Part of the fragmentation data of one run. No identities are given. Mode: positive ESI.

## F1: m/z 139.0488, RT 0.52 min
(95.058 5)
(95.970 7)
(121.038 49)
(137.022 6)
(139.048 100)

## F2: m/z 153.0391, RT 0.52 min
(110.030 15)
(130.983 4)
(134.056 13)
(134.936 5)
(136.010 9)
(137.039 4)
(147.031 5)
(153.039 100)

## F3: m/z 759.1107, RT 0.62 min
(121.064 35)
(138.090 31)
(139.090 10)
(140.060 7)
(208.049 9)
(248.126 10)
(248.923 7)
(270.112 11)
(331.096 7)
(332.928 11)
(357.846 8)
(413.979 7)
(416.181 8)
(434.044 9)
(439.782 10)
(446.658 10)
(449.302 8)
(494.915 9)
(502.007 7)
(508.403 9)
(552.891 8)
(617.360 7)
(622.033 100)
(623.043 23)
(630.951 7)
(648.310 7)
(664.781 7)
(753.948 8)

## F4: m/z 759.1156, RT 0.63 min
(121.065 23)
(122.068 14)
(138.088 17)
(140.067 6)
(245.946 12)
(262.933 7)
(274.929 6)
(280.023 6)
(287.947 5)
(289.942 8)
(291.928 8)
(300.007 6)
(309.942 5)
(354.012 5)
(373.970 7)
(475.988 6)
(477.989 10)
(502.054 5)
(515.860 9)
(524.815 5)
(540.008 19)
(612.901 5)
(622.031 100)
(623.052 18)
(694.444 6)
(707.475 6)
(724.451 7)
(739.962 11)

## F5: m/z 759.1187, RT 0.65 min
(121.062 13)
(131.952 6)
(138.088 49)
(142.096 8)
(227.987 6)
(244.936 5)
(248.918 12)
(277.060 6)
(290.921 7)
(353.954 6)
(383.088 9)
(405.899 5)
(436.024 5)
(476.003 6)
(495.882 7)
(513.355 10)
(538.863 6)
(540.004 7)
(557.383 6)
(558.031 5)
(590.980 8)
(621.976 6)
(622.028 100)
(623.027 16)
(631.035 6)
(644.011 7)
(675.961 5)
(739.957 11)

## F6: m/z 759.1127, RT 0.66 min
(121.064 26)
(122.067 6)
(138.060 7)
(138.089 48)
(139.091 6)
(140.068 11)
(233.010 6)
(247.927 5)
(267.977 6)
(285.955 5)
(287.919 5)
(306.126 5)
(409.027 6)
(434.992 7)
(436.929 10)
(452.691 6)
(455.986 8)
(460.454 7)
(477.984 7)
(509.044 5)
(596.035 7)
(611.884 6)
(621.964 7)
(622.028 100)
(623.047 10)
(644.017 7)
(677.960 5)
(734.530 8)

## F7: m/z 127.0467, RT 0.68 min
(84.957 31)
(85.934 8)
(108.076 5)
(110.021 13)
(116.966 6)
(127.048 100)

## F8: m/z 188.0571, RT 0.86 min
(84.955 35)
(114.966 27)
(118.939 85)
(119.974 36)
(128.946 74)
(145.925 38)
(163.934 41)
(181.951 100)
(188.058 41)

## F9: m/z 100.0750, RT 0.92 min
(98.016 9)
(100.074 100)

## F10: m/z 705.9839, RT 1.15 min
(205.013 6)
(250.766 7)
(294.025 5)
(324.949 8)
(359.090 5)
(429.899 7)
(463.160 6)
(475.995 5)
(479.005 7)
(494.910 13)
(502.003 5)
(517.940 6)
(538.005 5)
(562.720 5)
(580.194 5)
(596.682 6)
(602.031 16)
(603.877 6)
(613.910 8)
(618.895 10)
(622.039 11)
(644.013 100)
(645.464 6)
(646.021 5)
(662.099 5)
(662.277 8)
(685.969 7)
(705.976 69)

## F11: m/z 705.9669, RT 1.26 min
(228.911 7)
(245.983 9)
(259.013 6)
(268.915 4)
(270.818 7)
(352.867 5)
(371.060 6)
(394.970 8)
(397.206 6)
(454.000 4)
(510.846 4)
(511.913 5)
(563.742 7)
(578.895 7)
(583.005 5)
(602.024 21)
(608.621 6)
(644.011 100)
(645.005 5)

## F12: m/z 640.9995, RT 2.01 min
(255.928 14)
(288.983 19)
(293.141 14)
(373.984 19)
(378.982 16)
(382.945 20)
(417.074 19)
(431.990 11)
(436.009 17)
(455.997 14)
(464.706 18)
(471.949 16)
(479.974 15)
(517.935 12)
(518.012 18)
(518.095 15)
(524.459 18)
(538.009 13)
(544.997 16)
(562.013 14)
(602.010 17)
(616.927 13)
(620.267 14)
(624.829 15)
(640.999 100)

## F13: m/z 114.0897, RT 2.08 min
(79.053 5)
(90.945 8)
(97.063 3)
(100.944 6)
(102.954 2)
(114.090 100)

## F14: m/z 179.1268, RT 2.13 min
(91.053 28)
(119.048 83)
(134.945 24)
(136.929 16)
(155.971 15)
(179.123 100)

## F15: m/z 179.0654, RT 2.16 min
(97.098 28)
(114.946 15)
(116.067 21)
(119.047 100)
(134.943 15)
(138.989 15)
(179.068 24)

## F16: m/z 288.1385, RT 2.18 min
(84.956 9)
(130.081 10)
(158.091 10)
(159.005 11)
(161.045 7)
(187.055 11)
(191.051 9)
(194.908 7)
(200.098 7)
(215.059 7)
(223.022 11)
(227.201 6)
(228.056 8)
(260.945 8)
(264.947 14)
(266.839 7)
(266.998 7)
(268.149 11)
(269.160 7)
(272.191 8)
(288.142 100)

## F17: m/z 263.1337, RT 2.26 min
(123.089 1)
(128.100 2)
(133.024 2)
(149.037 1)
(160.996 2)
(175.054 1)
(186.049 1)
(196.971 2)
(197.844 1)
(206.050 2)
(220.080 2)
(220.934 3)
(221.027 2)
(247.150 2)
(252.896 1)
(261.128 100)
(263.137 31)

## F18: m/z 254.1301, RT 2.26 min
(84.084 2)
(87.042 4)
(89.058 41)
(103.037 22)
(107.069 3)
(119.065 7)
(121.044 2)
(121.084 13)
(122.092 2)
(128.061 2)
(131.068 16)
(133.084 29)
(138.110 4)
(151.080 3)
(163.096 4)
(175.096 2)
(177.053 3)
(177.113 4)
(178.114 3)
(191.089 2)
(195.120 6)
(203.086 3)
(207.120 18)
(208.126 6)
(235.121 6)
(239.106 2)
(239.148 100)
(242.086 2)

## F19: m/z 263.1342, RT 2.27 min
(144.080 1)
(204.048 1)
(261.129 100)
(263.134 33)

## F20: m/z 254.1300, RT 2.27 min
(87.042 12)
(89.058 57)
(103.037 54)
(103.072 4)
(104.039 7)
(107.069 3)
(119.069 6)
(121.084 18)
(131.068 18)
(132.074 1)
(133.084 53)
(145.055 1)
(147.063 5)
(151.094 5)
(156.138 1)
(163.095 5)
(177.110 9)
(191.085 2)
(195.118 5)
(195.140 1)
(196.914 1)
(207.122 30)
(208.124 4)
(221.130 1)
(235.115 10)
(237.121 2)
(239.148 100)
(240.142 1)

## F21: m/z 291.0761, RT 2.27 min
(115.041 5)
(128.071 8)
(139.045 6)
(143.983 5)
(145.009 9)
(163.025 6)
(177.046 19)
(179.068 6)
(195.052 10)
(202.998 9)
(221.066 11)
(231.085 12)
(233.042 6)
(239.029 13)
(247.052 7)
(248.040 6)
(249.037 7)
(252.088 8)
(254.030 6)
(263.135 6)
(265.040 8)
(273.130 5)
(275.084 6)
(275.123 12)
(280.916 6)
(289.089 100)
(289.156 7)
(291.073 68)

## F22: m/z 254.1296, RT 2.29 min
(87.042 9)
(89.058 57)
(90.065 2)
(103.037 56)
(103.075 2)
(104.042 3)
(107.068 3)
(119.069 6)
(121.083 27)
(131.068 25)
(133.084 59)
(134.087 2)
(147.063 9)
(151.093 11)
(163.093 4)
(166.079 1)
(177.111 5)
(191.090 1)
(195.122 4)
(207.120 43)
(208.125 4)
(209.119 1)
(235.115 7)
(236.121 1)
(239.147 100)
(248.933 1)
(252.150 1)
(254.131 3)

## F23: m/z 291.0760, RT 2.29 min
(112.037 4)
(120.081 3)
(133.022 3)
(136.071 3)
(145.017 4)
(151.029 3)
(171.071 2)
(177.042 10)
(178.048 2)
(195.051 3)
(197.158 3)
(200.109 2)
(203.057 6)
(204.003 4)
(207.038 2)
(221.065 3)
(222.015 3)
(223.031 2)
(231.084 9)
(233.060 2)
(239.057 3)
(248.042 7)
(248.090 2)
(278.017 4)
(289.087 100)
(289.133 3)
(289.153 3)
(291.074 40)

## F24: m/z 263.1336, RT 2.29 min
(101.059 1)
(239.150 1)
(261.128 100)
(263.135 40)

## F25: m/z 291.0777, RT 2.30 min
(82.943 3)
(116.964 2)
(118.089 3)
(157.957 3)
(165.063 3)
(167.092 3)
(171.031 3)
(171.076 3)
(172.060 3)
(178.065 2)
(182.108 3)
(189.050 4)
(195.050 5)
(205.083 3)
(209.125 4)
(217.037 3)
(221.016 2)
(221.070 7)
(225.059 3)
(225.227 3)
(231.083 12)
(239.082 3)
(246.037 3)
(247.143 3)
(276.114 3)
(286.986 3)
(289.087 100)
(291.078 45)

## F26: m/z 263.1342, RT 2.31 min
(108.083 4)
(130.066 3)
(135.165 4)
(175.035 2)
(247.007 3)
(261.129 100)
(263.134 42)

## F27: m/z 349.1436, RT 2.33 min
(121.067 9)
(174.111 7)
(186.104 7)
(192.094 5)
(208.920 6)
(209.114 7)
(234.072 7)
(241.076 13)
(246.064 7)
(269.093 13)
(275.105 8)
(275.131 6)
(276.809 5)
(304.189 6)
(347.186 6)
(349.144 100)

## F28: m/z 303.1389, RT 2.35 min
(116.036 8)
(116.068 13)
(125.021 4)
(142.089 8)
(149.974 6)
(158.048 7)
(161.130 10)
(173.060 5)
(195.024 5)
(201.147 5)
(203.013 5)
(214.075 8)
(217.954 6)
(235.000 8)
(239.174 8)
(240.140 5)
(247.004 8)
(258.137 7)
(261.904 5)
(262.908 5)
(275.073 7)
(303.138 100)

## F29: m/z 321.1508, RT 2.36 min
(84.043 1)
(88.045 1)
(113.131 1)
(114.127 1)
(145.019 1)
(152.968 1)
(153.088 1)
(186.997 1)
(192.097 1)
(202.104 1)
(203.080 1)
(212.126 1)
(217.096 1)
(231.074 1)
(244.875 1)
(254.912 1)
(273.020 1)
(275.037 1)
(277.090 1)
(295.013 1)
(298.103 1)
(303.139 34)
(304.009 1)
(304.141 3)
(306.147 1)
(319.130 8)
(319.166 1)
(321.150 100)

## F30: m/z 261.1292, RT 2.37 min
(77.000 10)
(87.032 8)
(87.044 13)
(98.060 8)
(128.072 13)
(128.105 10)
(131.065 10)
(137.075 7)
(155.070 8)
(157.044 10)
(158.043 7)
(163.108 6)
(170.055 7)
(179.010 13)
(194.084 8)
(213.987 7)
(215.031 7)
(215.078 9)
(216.053 8)
(243.171 8)
(257.048 8)
(259.009 6)
(261.128 100)

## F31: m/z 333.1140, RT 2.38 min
(98.025 7)
(121.063 4)
(135.042 4)
(149.061 11)
(177.018 6)
(188.067 6)
(204.049 6)
(207.039 6)
(231.084 4)
(237.004 7)
(245.854 6)
(246.724 7)
(256.982 5)
(263.055 5)
(268.058 5)
(268.129 5)
(275.087 4)
(276.121 8)
(283.041 5)
(289.089 5)
(292.002 6)
(295.087 8)
(314.195 7)
(316.160 5)
(325.074 6)
(329.062 4)
(331.161 9)
(333.111 100)

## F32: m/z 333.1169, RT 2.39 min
(132.081 4)
(141.955 4)
(166.101 7)
(173.076 4)
(189.074 6)
(213.106 4)
(218.155 5)
(220.117 3)
(229.065 4)
(230.126 4)
(231.045 5)
(231.083 6)
(235.064 4)
(244.065 4)
(249.065 4)
(260.124 3)
(269.082 5)
(286.983 3)
(288.983 4)
(289.093 4)
(310.058 4)
(313.131 12)
(314.198 8)
(314.872 5)
(317.119 5)
(326.072 5)
(331.206 7)
(333.112 100)

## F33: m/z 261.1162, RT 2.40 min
(119.071 34)
(120.080 97)
(127.035 28)
(143.119 28)
(144.080 40)
(159.077 26)
(170.069 100)
(187.123 34)
(212.999 34)
(215.110 45)
(228.118 43)
(233.130 29)
(237.017 26)
(244.095 43)

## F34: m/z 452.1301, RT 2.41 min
(87.044 31)
(127.075 16)
(142.056 16)
(142.938 34)
(143.078 20)
(162.051 13)
(167.009 20)
(169.013 33)
(177.971 19)
(193.092 20)
(200.100 20)
(201.019 20)
(236.919 20)
(243.085 14)
(289.075 25)
(300.914 27)
(306.965 17)
(331.177 63)
(334.068 16)
(346.139 20)
(352.191 18)
(371.161 30)
(405.074 18)
(435.185 33)
(449.154 24)
(450.084 15)
(450.176 17)
(452.124 100)

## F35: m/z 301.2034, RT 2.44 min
(89.058 19)
(133.084 21)
(134.087 1)
(177.110 13)
(195.122 3)
(221.134 1)
(239.148 2)
(283.174 100)
(284.177 12)
(285.178 2)

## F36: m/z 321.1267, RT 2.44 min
(261.129 9)
(262.131 2)
(319.134 100)
(321.131 17)

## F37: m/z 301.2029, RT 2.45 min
(89.058 24)
(90.062 1)
(107.069 1)
(133.084 25)
(134.088 2)
(151.093 1)
(177.109 11)
(178.113 1)
(195.118 2)
(221.136 1)
(239.147 2)
(265.161 1)
(283.173 100)
(284.177 12)
(285.179 3)

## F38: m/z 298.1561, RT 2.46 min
(87.043 9)
(89.058 54)
(103.037 49)
(103.072 3)
(104.042 2)
(107.067 2)
(121.085 2)
(131.068 11)
(133.084 48)
(134.088 1)
(147.064 7)
(163.096 4)
(165.111 4)
(175.095 5)
(177.110 26)
(191.090 4)
(195.120 3)
(207.123 2)
(209.101 1)
(221.138 1)
(239.145 2)
(251.147 11)
(252.154 1)
(269.159 3)
(279.141 2)
(283.173 100)
(284.179 1)
(298.158 2)

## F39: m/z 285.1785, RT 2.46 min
(87.044 3)
(89.058 100)
(90.063 14)
(108.073 2)
(118.097 2)
(133.084 66)
(134.087 17)
(135.088 5)
(137.961 1)
(151.091 2)
(157.065 2)
(177.109 20)
(177.140 2)
(178.113 17)
(195.118 6)
(222.140 3)
(225.025 1)
(237.090 1)
(239.136 3)
(240.060 1)
(240.138 1)
(241.137 2)
(248.255 2)
(259.021 2)
(265.162 2)
(269.103 2)
(283.174 45)
(285.178 5)

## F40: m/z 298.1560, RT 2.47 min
(87.041 9)
(89.058 45)
(103.037 57)
(103.073 3)
(104.041 3)
(107.070 4)
(121.083 2)
(131.067 12)
(133.084 57)
(134.088 2)
(145.076 2)
(147.065 8)
(163.095 10)
(165.111 4)
(175.094 13)
(177.110 27)
(191.090 8)
(195.121 6)
(207.117 2)
(221.138 3)
(235.116 6)
(239.145 4)
(251.145 12)
(265.163 3)
(269.159 4)
(283.101 2)
(283.174 100)
(298.153 4)

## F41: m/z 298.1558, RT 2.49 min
(87.043 30)
(89.057 70)
(91.075 5)
(103.038 100)
(103.072 9)
(119.067 9)
(131.067 29)
(133.084 60)
(147.063 9)
(164.102 5)
(165.097 6)
(165.115 11)
(175.096 21)
(176.096 7)
(177.112 21)
(183.059 6)
(191.092 9)
(207.113 7)
(218.079 7)
(221.138 9)
(235.051 9)
(235.113 11)
(251.145 19)
(263.106 6)
(279.137 6)
(283.132 6)
(283.174 81)
(298.154 9)

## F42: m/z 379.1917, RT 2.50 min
(116.092 8)
(130.994 6)
(151.978 6)
(153.091 10)
(159.009 6)
(163.019 6)
(163.077 7)
(165.011 8)
(167.021 8)
(168.099 8)
(207.055 7)
(211.093 5)
(216.076 7)
(237.072 5)
(243.050 5)
(246.039 6)
(252.004 5)
(257.012 6)
(274.889 6)
(281.065 5)
(291.105 6)
(301.066 5)
(333.068 8)
(339.170 7)
(355.193 7)
(361.145 6)
(377.186 17)
(379.195 100)

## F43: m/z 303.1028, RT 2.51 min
(85.076 2)
(86.092 2)
(89.056 4)
(110.852 4)
(111.044 3)
(134.085 3)
(151.054 3)
(153.044 3)
(177.107 2)
(187.016 3)
(188.070 3)
(194.072 2)
(196.125 2)
(207.042 4)
(207.112 2)
(215.052 3)
(230.073 3)
(232.980 5)
(246.041 3)
(247.135 4)
(269.106 3)
(284.166 4)
(287.102 3)
(298.979 2)
(301.122 3)
(301.181 3)
(303.103 100)

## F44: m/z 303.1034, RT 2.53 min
(86.095 4)
(89.057 4)
(144.101 5)
(153.068 4)
(172.075 3)
(184.857 6)
(185.081 5)
(195.071 4)
(211.103 5)
(224.990 4)
(231.079 13)
(238.957 3)
(242.097 4)
(244.120 3)
(263.907 5)
(266.062 3)
(272.901 3)
(281.050 5)
(283.074 5)
(301.087 3)
(303.105 100)

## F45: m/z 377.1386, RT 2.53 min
(95.046 7)
(111.036 9)
(120.949 8)
(135.119 9)
(147.042 7)
(158.061 6)
(158.096 6)
(168.946 5)
(171.073 7)
(178.100 9)
(187.055 14)
(191.060 5)
(195.967 9)
(207.061 5)
(225.065 7)
(227.893 8)
(232.130 7)
(232.147 9)
(245.150 5)
(258.110 6)
(274.107 6)
(275.112 6)
(283.061 8)
(326.881 8)
(357.099 5)
(361.139 5)
(375.171 5)
(377.138 100)

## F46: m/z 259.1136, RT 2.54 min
(84.078 5)
(100.036 7)
(122.058 8)
(142.081 8)
(148.999 8)
(150.969 6)
(156.135 6)
(166.052 8)
(198.847 5)
(231.051 7)
(235.050 6)
(239.133 9)
(240.161 9)
(240.224 5)
(245.049 6)
(257.195 10)
(259.110 100)

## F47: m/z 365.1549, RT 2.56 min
(275.115 1)
(319.135 2)
(363.161 100)
(365.158 47)

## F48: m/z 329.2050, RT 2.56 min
(87.041 2)
(89.058 97)
(90.061 6)
(91.062 1)
(107.068 2)
(133.084 100)
(134.087 9)
(135.091 1)
(151.094 2)
(177.110 39)
(178.114 7)
(195.122 2)
(221.136 6)
(222.140 1)
(239.147 9)
(265.163 1)
(283.173 6)
(284.172 2)
(309.189 1)
(327.200 97)
(329.206 4)

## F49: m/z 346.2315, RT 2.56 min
(87.043 1)
(89.058 48)
(90.063 2)
(133.084 49)
(134.087 5)
(177.110 19)
(178.113 2)
(183.075 4)
(221.136 4)
(239.145 4)
(265.161 1)
(283.173 4)
(327.200 100)
(328.203 31)
(329.205 4)
(344.227 5)

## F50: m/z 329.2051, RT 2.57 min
(87.044 2)
(89.058 85)
(90.062 4)
(107.068 2)
(131.067 1)
(133.084 93)
(134.087 8)
(177.110 41)
(178.114 5)
(195.120 3)
(221.136 9)
(222.139 1)
(239.145 7)
(240.151 1)
(283.173 7)
(284.175 1)
(309.188 1)
(327.199 100)
(329.207 5)

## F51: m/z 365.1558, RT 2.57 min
(305.155 12)
(306.158 2)
(363.161 100)
(365.158 18)

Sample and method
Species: Homo sapiens
Acquired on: maXis
Study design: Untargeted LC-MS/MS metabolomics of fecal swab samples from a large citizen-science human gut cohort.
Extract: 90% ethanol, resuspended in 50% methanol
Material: feces
Clinical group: unhealthy (not otherwise specified)
Title: AmericanGut3K dataset
Accession: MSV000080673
